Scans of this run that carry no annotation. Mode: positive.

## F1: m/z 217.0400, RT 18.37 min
m/z,Height
54.9887,5
59.0650,3
71.9530,4
97.9914,3
98.9762,100
114.9164,6
116.9872,4
118.0852,2
155.0639,3
157.0180,28
158.0121,47
158.9965,4
173.0802,4
174.9390,3
175.0306,4
175.9899,2
176.0244,3

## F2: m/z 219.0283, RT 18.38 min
m/z,Height
54.9876,4
71.9514,2
98.9758,100
116.9871,3
158.9957,22
159.0311,26
177.0016,2
177.0452,3

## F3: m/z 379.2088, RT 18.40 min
m/z,Height
149.0231,3
154.9335,10
172.9441,9
196.9431,11
198.9554,4
214.9535,100
216.9510,5
232.9626,8
256.9650,29
256.9981,10
257.9695,6
258.9403,10
258.9627,27
274.9720,3
275.0100,8
276.9719,4
318.9645,5
318.9976,6
319.0207,3
337.0111,3

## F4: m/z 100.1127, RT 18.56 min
m/z,Height
53.0417,4
55.0573,100
83.0870,76
100.1132,61

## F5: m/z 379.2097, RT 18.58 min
m/z,Height
98.9761,3
149.0233,3
154.9331,11
172.9432,9
196.9424,10
198.9568,2
214.9535,100
216.9498,3
232.9650,8
256.9645,22
256.9969,15
257.9658,5
258.9601,38
260.9524,2
274.9721,3
275.0098,8
276.9710,6
280.0921,3
318.9716,3
318.9963,9
337.0165,2

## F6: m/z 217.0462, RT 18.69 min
m/z,Height
54.9888,6
59.0643,2
71.9532,4
97.9907,3
98.9757,100
114.9168,3
116.9838,4
118.0876,3
155.0714,4
157.0173,20
157.9714,2
158.0117,43
159.0009,3
173.0819,5
175.9827,3
199.0685,2

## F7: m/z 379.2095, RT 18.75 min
m/z,Height
98.9756,3
149.0228,4
154.9325,9
172.9424,7
196.9430,11
198.9597,2
214.9533,100
232.9641,8
256.9636,22
257.0004,12
257.9673,4
258.9616,32
275.0092,7
276.9661,5
280.0936,2
319.0012,9

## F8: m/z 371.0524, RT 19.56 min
m/z,Height
59.0628,79
111.0474,2
116.9691,46
129.0544,9
134.9755,4
146.8736,5
148.8878,8
184.8540,6
195.0354,100
232.9807,23
268.2704,25
268.9482,3
293.0037,28
310.9940,9
328.9971,4
329.0113,20
353.0340,6
353.0605,6
371.0555,99

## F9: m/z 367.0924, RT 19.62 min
m/z,Height
59.0627,59
149.0192,3
173.0811,2
195.0384,2
216.9095,3
221.9267,2
244.9667,2
263.0229,9
278.9118,3
279.0935,3
280.1034,3
307.0056,5
307.1716,3
309.0387,100
332.2684,2
340.0808,13
367.0946,68

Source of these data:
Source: Homo sapiens
Material: fasted plasma
Clinical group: healthy control
Method: positive mode QTOF
Data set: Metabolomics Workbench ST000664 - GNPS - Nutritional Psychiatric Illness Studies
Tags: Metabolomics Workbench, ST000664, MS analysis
